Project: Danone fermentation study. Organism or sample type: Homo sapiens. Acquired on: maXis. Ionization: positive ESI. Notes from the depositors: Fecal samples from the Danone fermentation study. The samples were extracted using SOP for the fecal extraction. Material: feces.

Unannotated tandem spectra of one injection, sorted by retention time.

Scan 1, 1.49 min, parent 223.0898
105.033 : 100; 107.008 : 50; 149.098 : 92;
150.165 : 47; 162.088 : 47; 163.077 : 58;
165.025 : 78; 179.049 : 72; 181.034 : 72;
188.139 : 50; 189.120 : 64; 212.024 : 67;
212.052 : 69; 218.961 : 75

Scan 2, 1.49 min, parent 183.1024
93.071 : 19; 97.965 : 23; 109.067 : 11;
113.961 : 40; 115.979 : 24; 123.079 : 13;
125.062 : 25; 126.058 : 11; 131.973 : 20;
141.957 : 42; 159.968 : 100; 160.035 : 12;
160.058 : 10; 165.087 : 55

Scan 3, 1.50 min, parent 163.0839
86.002 : 30; 98.953 : 16; 105.032 : 100;
117.043 : 16; 131.040 : 28; 144.991 : 23;
149.030 : 27; 149.063 : 19; 151.057 : 28

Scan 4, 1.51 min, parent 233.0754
97.065 : 6; 105.033 : 18; 141.092 : 6;
167.057 : 5; 173.062 : 6; 180.107 : 6;
184.107 : 6; 194.021 : 5; 209.997 : 6;
210.927 : 6; 215.022 : 18; 218.072 : 6;
222.040 : 6; 233.076 : 100

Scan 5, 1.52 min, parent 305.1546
77.039 : 8; 105.030 : 11; 109.062 : 7;
171.029 : 8; 182.061 : 9; 215.124 : 9;
218.018 : 7; 225.079 : 12; 271.017 : 10;
273.113 : 9; 278.869 : 8; 282.869 : 8;
285.186 : 9; 305.157 : 100

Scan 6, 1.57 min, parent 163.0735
90.946 : 8; 98.973 : 6; 100.114 : 6;
105.033 : 50; 121.033 : 10; 121.971 : 5;
123.027 : 8; 131.034 : 8; 139.052 : 8;
140.041 : 9; 151.030 : 7; 163.075 : 100

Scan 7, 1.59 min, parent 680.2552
156.048 : 2; 307.102 : 2; 318.994 : 2;
323.314 : 2; 337.104 : 59; 337.162 : 2;
338.107 : 11; 365.014 : 3; 365.135 : 100;
366.081 : 3; 366.137 : 25; 367.136 : 3;
468.031 : 2; 516.019 : 2

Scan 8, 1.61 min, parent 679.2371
186.065 : 2; 190.027 : 2; 223.094 : 2;
291.084 : 3; 303.085 : 2; 309.174 : 2;
337.105 : 51; 338.108 : 13; 365.080 : 3;
365.136 : 100; 366.137 : 16; 565.098 : 2;
597.222 : 2; 677.114 : 2

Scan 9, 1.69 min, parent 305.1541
84.042 : 9; 128.110 : 8; 134.999 : 8;
137.059 : 26; 139.034 : 8; 172.131 : 9;
192.055 : 11; 221.045 : 9; 232.072 : 9;
237.955 : 8; 248.072 : 8; 270.071 : 11;
303.157 : 8; 305.158 : 100

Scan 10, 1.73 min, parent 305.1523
112.082 : 28; 137.059 : 100; 138.060 : 40;
163.032 : 23; 179.049 : 30; 220.104 : 25;
225.120 : 29; 230.162 : 29; 236.126 : 23;
269.019 : 21; 271.088 : 21; 281.028 : 23;
283.030 : 23; 289.278 : 21

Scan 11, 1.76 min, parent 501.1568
236.061 : 17; 292.871 : 8; 313.042 : 8;
315.011 : 9; 338.109 : 13; 369.120 : 14;
374.120 : 8; 379.082 : 13; 417.103 : 11;
461.018 : 8; 482.230 : 10; 486.128 : 8;
499.109 : 9; 501.156 : 100

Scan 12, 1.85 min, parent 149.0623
77.024 : 1; 84.045 : 1; 95.048 : 1;
101.972 : 1; 105.032 : 28; 113.050 : 2;
116.002 : 2; 125.035 : 1; 126.998 : 1;
131.999 : 1; 149.059 : 100

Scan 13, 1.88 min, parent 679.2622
85.028 : 2; 118.038 : 3; 185.088 : 2;
252.750 : 2; 313.093 : 2; 337.103 : 49;
338.116 : 9; 365.135 : 100; 366.139 : 12;
368.137 : 3; 395.993 : 2; 455.781 : 3;
467.036 : 2; 677.187 : 3

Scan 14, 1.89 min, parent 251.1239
105.031 : 12; 119.084 : 7; 162.923 : 5;
163.960 : 6; 191.038 : 6; 193.061 : 9;
195.073 : 7; 198.024 : 7; 206.098 : 8;
206.127 : 8; 230.054 : 9; 234.077 : 10;
243.008 : 6; 251.127 : 100

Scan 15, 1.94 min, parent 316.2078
102.089 : 3; 105.031 : 10; 123.117 : 3;
149.058 : 100; 150.063 : 15; 194.056 : 4;
209.080 : 5; 227.089 : 3; 316.210 : 10

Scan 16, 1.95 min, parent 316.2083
102.090 : 4; 105.033 : 5; 149.059 : 100;
150.062 : 11; 197.081 : 3; 209.080 : 4

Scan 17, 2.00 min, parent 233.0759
74.951 : 9; 105.008 : 8; 105.030 : 5;
113.070 : 7; 133.951 : 8; 159.101 : 15;
172.134 : 10; 179.029 : 8; 189.037 : 6;
190.047 : 7; 210.213 : 9; 211.074 : 8;
212.067 : 13; 233.077 : 100

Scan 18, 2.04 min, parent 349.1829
105.031 : 2; 125.054 : 2; 153.054 : 10;
154.062 : 4; 170.058 : 3; 185.036 : 2;
185.080 : 30; 186.079 : 4; 207.034 : 2;
285.026 : 2; 317.685 : 2; 347.128 : 2;
347.186 : 3; 349.184 : 100

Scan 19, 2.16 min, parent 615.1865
160.998 : 3; 301.074 : 10; 301.161 : 4;
303.111 : 4; 337.106 : 100; 338.105 : 12;
339.103 : 3; 342.144 : 5; 365.135 : 5;
383.074 : 3; 404.099 : 4; 408.088 : 4;
528.140 : 4; 562.104 : 3

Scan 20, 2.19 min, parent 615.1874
167.070 : 5; 278.051 : 4; 301.071 : 22;
304.088 : 5; 337.056 : 9; 337.103 : 100;
338.111 : 19; 339.112 : 5; 339.145 : 6;
340.037 : 5; 359.107 : 5; 412.195 : 5;
476.527 : 4; 512.254 : 4

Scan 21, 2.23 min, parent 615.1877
159.007 : 3; 162.092 : 3; 167.070 : 3;
183.168 : 3; 301.071 : 18; 304.084 : 4;
321.182 : 4; 337.102 : 100; 338.106 : 26;
339.111 : 11; 345.116 : 3; 385.175 : 3;
462.135 : 3; 487.207 : 4

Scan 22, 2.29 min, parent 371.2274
89.058 : 69; 133.085 : 100; 169.076 : 11;
172.093 : 7; 177.111 : 44; 178.114 : 13;
181.076 : 8; 221.144 : 11; 265.165 : 10;
283.169 : 8; 322.058 : 7; 327.203 : 8;
369.187 : 12; 371.229 : 84

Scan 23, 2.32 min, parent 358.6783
105.033 : 11; 129.097 : 7; 136.076 : 8;
146.059 : 10; 163.073 : 77; 198.109 : 7;
216.121 : 21; 316.657 : 13; 317.156 : 14;
340.668 : 84; 341.167 : 32; 341.670 : 14;
349.674 : 100; 350.174 : 34

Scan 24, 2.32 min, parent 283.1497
185.094 : 3; 186.072 : 4; 187.065 : 3;
187.110 : 3; 213.166 : 3; 233.065 : 4;
265.142 : 11; 266.142 : 4; 266.177 : 3;
267.115 : 3; 272.093 : 4; 275.092 : 4;
281.136 : 13; 283.150 : 100

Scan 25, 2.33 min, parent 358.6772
85.023 : 6; 105.033 : 9; 136.071 : 8;
163.074 : 100; 172.062 : 6; 198.111 : 8;
202.061 : 6; 216.120 : 7; 290.163 : 11;
316.659 : 11; 340.669 : 62; 341.168 : 18;
349.676 : 86; 350.178 : 17

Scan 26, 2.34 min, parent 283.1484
86.034 : 3; 99.044 : 6; 147.121 : 3;
165.123 : 3; 177.139 : 3; 222.115 : 3;
235.064 : 3; 237.059 : 3; 245.012 : 4;
265.139 : 6; 266.122 : 3; 281.140 : 21;
281.188 : 3; 283.150 : 100

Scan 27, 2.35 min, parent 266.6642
97.057 : 38; 127.077 : 43; 142.075 : 40;
172.051 : 39; 191.077 : 43; 219.135 : 56;
230.080 : 44; 231.136 : 41; 239.199 : 40;
249.112 : 73; 249.187 : 38; 251.133 : 37;
262.003 : 41; 265.136 : 100

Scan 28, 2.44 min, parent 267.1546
97.065 : 3; 116.077 : 4; 142.075 : 3;
160.075 : 3; 177.044 : 3; 178.999 : 4;
190.102 : 3; 191.114 : 3; 195.100 : 4;
204.139 : 5; 221.154 : 4; 249.145 : 13;
254.050 : 3; 267.156 : 100

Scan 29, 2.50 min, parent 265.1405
84.082 : 5; 105.042 : 5; 105.070 : 6;
151.034 : 4; 174.067 : 5; 175.086 : 5;
180.141 : 8; 196.998 : 6; 207.023 : 5;
207.098 : 50; 208.101 : 11; 218.123 : 5;
246.150 : 5; 265.139 : 100

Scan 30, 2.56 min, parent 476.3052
89.058 : 85; 110.071 : 21; 133.085 : 62;
177.110 : 39; 203.054 : 15; 233.079 : 14;
249.110 : 27; 260.111 : 22; 267.162 : 14;
398.159 : 19; 459.283 : 82; 460.274 : 15;
474.236 : 14; 476.308 : 100
